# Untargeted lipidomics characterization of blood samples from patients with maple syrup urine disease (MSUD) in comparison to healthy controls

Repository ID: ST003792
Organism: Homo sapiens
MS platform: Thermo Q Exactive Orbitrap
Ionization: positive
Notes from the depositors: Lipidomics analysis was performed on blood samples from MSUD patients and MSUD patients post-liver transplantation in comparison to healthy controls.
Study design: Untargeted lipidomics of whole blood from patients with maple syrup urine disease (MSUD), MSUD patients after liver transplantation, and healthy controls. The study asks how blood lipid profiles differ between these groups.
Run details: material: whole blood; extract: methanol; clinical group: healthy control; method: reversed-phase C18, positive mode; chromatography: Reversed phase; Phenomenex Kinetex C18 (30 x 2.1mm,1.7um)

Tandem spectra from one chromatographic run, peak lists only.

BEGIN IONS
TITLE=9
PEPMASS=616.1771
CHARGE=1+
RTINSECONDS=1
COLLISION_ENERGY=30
616.1735 100
557.1614 47
503.2469 30
405.0548 29
478.3603 26
503.1404 26
487.5332 25
140.9291 23
END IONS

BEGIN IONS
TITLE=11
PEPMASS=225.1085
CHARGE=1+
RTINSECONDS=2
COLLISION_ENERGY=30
142.0351 100
119.0194 69
160.0460 37
161.0661 29
137.0297 24
179.0768 23
101.0091 19
124.0248 11
184.0807 4
END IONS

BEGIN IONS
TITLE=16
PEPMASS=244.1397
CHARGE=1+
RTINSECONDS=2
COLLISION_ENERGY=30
119.0194 100
161.0655 66
142.0350 55
179.0770 46
137.0299 35
160.0452 26
101.0088 15
179.0397 11
123.0806 9
202.0925 9
228.9710 8
72.9509 7
END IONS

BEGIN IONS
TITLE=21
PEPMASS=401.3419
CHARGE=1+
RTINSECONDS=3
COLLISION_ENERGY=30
401.3400 100
383.3264 65
113.8915 60
169.8030 59
118.0451 53
161.8899 50
84.0565 46
END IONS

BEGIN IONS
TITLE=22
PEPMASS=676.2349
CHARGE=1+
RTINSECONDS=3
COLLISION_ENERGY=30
616.1750 100
557.1605 30
511.9782 24
261.8797 22
554.8549 21
160.8939 19
53.0230 16
END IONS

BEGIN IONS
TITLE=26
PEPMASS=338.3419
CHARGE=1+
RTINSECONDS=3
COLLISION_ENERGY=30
220.9251 100
89.8805 98
82.8669 97
119.0738 97
END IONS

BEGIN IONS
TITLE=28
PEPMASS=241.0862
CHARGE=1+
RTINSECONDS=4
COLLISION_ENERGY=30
98.9760 100
116.9864 60
134.9967 40
158.0126 16
176.9835 10
95.0250 9
124.9185 9
233.9610 9
END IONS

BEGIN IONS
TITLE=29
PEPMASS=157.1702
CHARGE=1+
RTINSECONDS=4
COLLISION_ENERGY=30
157.1701 100
138.7342 8
76.7835 7
END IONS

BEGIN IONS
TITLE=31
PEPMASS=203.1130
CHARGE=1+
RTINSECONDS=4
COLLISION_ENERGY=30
137.0294 100
119.0199 68
65.0768 56
56.8962 51
END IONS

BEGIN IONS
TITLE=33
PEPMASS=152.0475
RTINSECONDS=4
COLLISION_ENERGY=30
152.0474 100
59.0740 24
58.0661 13
124.0761 7
50.0407 3
END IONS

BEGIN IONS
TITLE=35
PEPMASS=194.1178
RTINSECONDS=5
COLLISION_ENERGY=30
194.1174 100
135.0445 43
73.0813 8
58.0662 7
END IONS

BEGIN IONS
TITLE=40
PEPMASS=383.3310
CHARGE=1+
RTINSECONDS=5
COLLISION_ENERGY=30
383.3321 100
226.2583 40
131.9132 39
198.0650 39
187.8156 37
275.8772 35
END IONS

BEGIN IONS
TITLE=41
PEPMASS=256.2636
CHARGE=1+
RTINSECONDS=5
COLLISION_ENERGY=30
256.2628 100
79.8686 44
58.9069 32
END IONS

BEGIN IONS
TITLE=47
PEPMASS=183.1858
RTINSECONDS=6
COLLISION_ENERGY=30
183.1845 100
123.0810 47
142.0350 35
127.0157 28
98.9849 25
128.9190 23
66.9014 21
84.9420 19
95.0868 17
END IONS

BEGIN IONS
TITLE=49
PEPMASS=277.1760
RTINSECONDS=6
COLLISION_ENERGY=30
277.1751 100
157.0497 42
174.1130 32
120.8997 25
END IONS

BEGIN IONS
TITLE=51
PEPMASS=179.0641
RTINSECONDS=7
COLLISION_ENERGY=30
179.0642 100
116.6661 14
105.2400 13
131.4346 12
105.4538 12
118.1439 11
57.8224 10
69.8200 10
END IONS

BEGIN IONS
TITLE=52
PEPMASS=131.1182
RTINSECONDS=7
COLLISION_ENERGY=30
131.1181 100
88.0762 10
74.0972 10
75.1007 7
END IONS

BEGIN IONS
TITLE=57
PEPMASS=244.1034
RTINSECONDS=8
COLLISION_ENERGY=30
119.0194 100
161.0659 70
142.0351 60
179.0764 58
137.0299 41
160.0459 30
101.0093 14
179.0404 8
203.1128 6
184.0816 5
65.9313 5
163.1927 4
117.0130 4
END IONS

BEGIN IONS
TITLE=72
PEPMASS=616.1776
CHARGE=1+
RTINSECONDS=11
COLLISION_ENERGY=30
616.1727 100
557.1622 43
237.0200 30
390.0923 29
179.7988 27
130.1744 27
335.0863 26
199.1513 25
END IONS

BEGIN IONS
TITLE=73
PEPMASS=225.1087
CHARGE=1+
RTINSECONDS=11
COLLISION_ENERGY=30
142.0352 100
119.0195 76
160.0457 37
161.0661 34
137.0298 29
179.0766 26
101.0092 12
124.0245 6
184.0822 5
144.9944 4
185.9675 4
END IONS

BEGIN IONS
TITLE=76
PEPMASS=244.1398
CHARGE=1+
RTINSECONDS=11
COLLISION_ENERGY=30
119.0193 100
161.0659 69
142.0352 63
137.0297 47
179.0766 42
160.0461 20
101.0090 18
179.0408 7
124.0250 5
184.0816 5
215.1752 5
208.8533 5
191.8873 4
155.9544 4
END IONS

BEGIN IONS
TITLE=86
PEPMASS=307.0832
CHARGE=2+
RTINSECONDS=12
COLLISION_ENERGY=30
175.0024 100
114.8938 91
112.8961 75
91.5505 70
91.5563 58
174.9172 54
130.0506 37
248.2619 31
501.3713 31
612.4927 29
86.9942 25
114.4910 25
163.7954 24
68.8845 23
79.1790 21
61.9697 21
56.3589 19
END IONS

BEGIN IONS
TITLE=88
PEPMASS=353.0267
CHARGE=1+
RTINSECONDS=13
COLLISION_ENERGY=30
353.0242 100
281.0389 18
325.0286 9
309.0373 8
265.0473 5
96.9580 2
183.9898 2
293.0048 2
327.0479 2
307.0175 2
299.0493 2
267.0260 2
186.0055 2
165.9789 1
263.0300 1
283.0579 1
167.9947 1
239.0682 1
335.0124 1
223.0363 1
291.0268 1
269.0418 1
251.0308 1
212.0197 1
336.0308 1
311.0178 1
94.9423 1
221.0206 1
END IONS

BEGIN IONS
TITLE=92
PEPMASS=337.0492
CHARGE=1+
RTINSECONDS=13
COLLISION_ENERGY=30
337.0494 100
265.0648 34
309.0546 17
283.0753 10
277.0280 6
247.0539 4
293.0589 3
251.0488 2
223.0906 2
291.0432 2
221.0746 1
112.8963 1
207.0596 1
295.0388 1
END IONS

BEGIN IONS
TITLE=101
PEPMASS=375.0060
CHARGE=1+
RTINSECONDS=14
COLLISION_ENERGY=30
375.0059 100
112.8963 29
315.0694 8
114.8934 5
196.8788 3
130.0865 3
356.9952 3
260.1978 2
331.0197 2
201.1243 2
348.8611 2
151.9452 2
100.1376 1
END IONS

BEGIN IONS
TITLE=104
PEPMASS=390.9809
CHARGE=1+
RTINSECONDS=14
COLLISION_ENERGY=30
390.9799 100
112.8961 31
149.0236 22
331.0455 19
287.0553 17
305.0663 10
114.8942 9
243.0663 7
212.8524 6
196.8781 6
225.0548 5
269.0446 5
71.0864 5
372.9684 5
98.9197 3
167.0351 2
150.9758 2
295.2421 2
198.8770 2
164.9045 2
END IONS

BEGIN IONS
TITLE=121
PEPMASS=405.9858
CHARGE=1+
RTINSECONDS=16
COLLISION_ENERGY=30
405.9857 100
241.9979 84
112.8964 38
226.0251 28
208.0145 27
151.9510 26
132.1239 25
165.9659 24
94.0602 24
167.9134 23
END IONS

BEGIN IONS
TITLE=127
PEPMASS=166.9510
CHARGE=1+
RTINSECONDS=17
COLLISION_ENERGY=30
121.0846 100
126.0220 51
120.0812 19
94.9304 13
166.9520 11
END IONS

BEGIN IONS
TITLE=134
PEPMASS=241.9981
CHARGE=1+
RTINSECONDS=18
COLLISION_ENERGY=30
241.9977 100
79.0158 33
160.0338 28
175.1457 28
END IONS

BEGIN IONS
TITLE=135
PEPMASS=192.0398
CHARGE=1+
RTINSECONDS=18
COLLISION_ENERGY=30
149.9928 100
174.1488 58
192.0394 49
150.9465 33
94.9306 31
63.9984 25
55.9582 22
END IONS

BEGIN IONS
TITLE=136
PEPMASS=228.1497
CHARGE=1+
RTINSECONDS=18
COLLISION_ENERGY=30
104.9928 100
228.1491 12
95.0860 11
184.1127 11
END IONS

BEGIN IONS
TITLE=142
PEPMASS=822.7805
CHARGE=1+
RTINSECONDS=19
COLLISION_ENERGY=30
136.9403 100
234.9173 73
176.8759 42
332.8947 17
283.8618 8
583.0723 8
500.7193 7
169.1147 7
61.0409 6
END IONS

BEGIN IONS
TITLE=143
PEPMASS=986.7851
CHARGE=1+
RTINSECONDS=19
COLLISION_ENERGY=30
136.9403 100
234.9168 82
316.9197 52
218.9433 44
176.8758 41
332.8947 20
340.8833 10
944.9593 10
789.5237 10
479.9238 9
286.1235 9
112.8955 8
89.9375 8
109.8761 7
END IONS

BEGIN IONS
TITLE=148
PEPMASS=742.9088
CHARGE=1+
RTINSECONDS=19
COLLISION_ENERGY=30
136.9403 100
218.9442 39
112.8963 25
300.9467 21
234.9174 14
316.9202 13
284.9729 10
176.8761 10
202.9694 8
501.1538 7
292.8757 6
474.4040 6
661.7945 5
488.9949 5
281.0284 5
72.8866 4
117.0251 4
END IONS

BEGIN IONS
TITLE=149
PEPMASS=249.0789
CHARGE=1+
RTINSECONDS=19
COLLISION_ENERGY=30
91.5555 100
91.5500 96
94.9301 86
166.9511 77
67.8217 42
61.9659 40
END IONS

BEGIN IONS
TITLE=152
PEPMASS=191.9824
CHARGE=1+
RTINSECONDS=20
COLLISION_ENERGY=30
174.1501 100
191.9817 94
108.8941 60
END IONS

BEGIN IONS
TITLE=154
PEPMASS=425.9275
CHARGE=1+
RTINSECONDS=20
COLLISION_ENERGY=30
91.5530 100
417.8488 44
168.3400 42
103.6560 38
51.3289 32
END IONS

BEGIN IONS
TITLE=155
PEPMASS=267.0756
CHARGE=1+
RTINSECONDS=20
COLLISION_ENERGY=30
140.9951 100
168.9892 98
94.9302 95
98.9848 74
267.0762 49
250.2799 23
88.0749 19
END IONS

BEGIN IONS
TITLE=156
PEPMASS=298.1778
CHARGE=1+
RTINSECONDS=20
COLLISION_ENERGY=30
91.5518 100
81.1920 78
66.5745 77
79.5363 74
55.3983 71
END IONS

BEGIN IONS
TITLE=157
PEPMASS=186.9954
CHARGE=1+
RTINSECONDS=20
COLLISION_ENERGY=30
104.9929 100
88.0222 8
112.8963 3
84.9789 3
END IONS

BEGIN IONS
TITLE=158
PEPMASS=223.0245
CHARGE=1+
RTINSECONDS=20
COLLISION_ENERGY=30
223.0249 100
140.9362 37
130.1234 18
176.1660 17
138.1622 16
END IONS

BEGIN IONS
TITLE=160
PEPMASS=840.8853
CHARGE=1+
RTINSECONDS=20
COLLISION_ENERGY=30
136.9405 100
218.9434 42
316.9192 28
300.9473 23
785.8915 13
189.9782 12
234.9160 12
204.8089 11
712.5082 11
628.1979 11
109.1036 10
189.9955 10
END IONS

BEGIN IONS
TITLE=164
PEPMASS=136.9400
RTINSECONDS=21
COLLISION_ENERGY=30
136.9402 100
129.8787 45
53.0288 41
END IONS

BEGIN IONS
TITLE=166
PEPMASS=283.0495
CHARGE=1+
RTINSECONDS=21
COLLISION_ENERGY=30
283.0502 100
91.5514 23
133.7647 6
118.2743 6
239.5642 6
93.8363 6
54.2574 6
157.0461 5
157.1045 5
END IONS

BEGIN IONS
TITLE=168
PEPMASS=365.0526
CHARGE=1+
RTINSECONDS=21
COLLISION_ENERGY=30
283.0498 100
267.0741 6
273.3297 6
70.9766 5
77.1026 5
123.9063 5
END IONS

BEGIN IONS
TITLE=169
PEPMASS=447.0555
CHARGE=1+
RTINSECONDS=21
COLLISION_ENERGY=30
283.0501 100
250.8081 36
112.8965 22
94.9298 21
214.1362 17
END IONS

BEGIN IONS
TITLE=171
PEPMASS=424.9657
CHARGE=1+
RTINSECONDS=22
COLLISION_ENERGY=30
91.5561 100
91.5502 77
196.6767 44
360.3090 42
128.2550 42
103.3028 42
60.4049 34
END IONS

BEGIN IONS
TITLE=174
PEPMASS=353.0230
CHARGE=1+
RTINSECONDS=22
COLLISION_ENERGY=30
91.5534 100
353.0233 67
112.8961 17
109.5691 14
158.9385 13
93.3402 12
62.5830 10
60.2895 9
53.4485 9
END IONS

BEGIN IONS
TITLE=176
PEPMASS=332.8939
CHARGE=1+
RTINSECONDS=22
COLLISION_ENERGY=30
136.9402 100
END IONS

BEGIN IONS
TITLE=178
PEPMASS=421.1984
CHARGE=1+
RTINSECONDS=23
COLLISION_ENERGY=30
200.7742 100
228.8699 98
292.7417 95
196.7739 87
315.1371 85
65.9855 71
END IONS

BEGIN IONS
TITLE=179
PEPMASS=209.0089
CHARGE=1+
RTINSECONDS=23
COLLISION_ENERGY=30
149.0237 100
209.0091 55
142.0208 29
104.9582 29
138.0975 28
128.0429 28
53.9700 22
END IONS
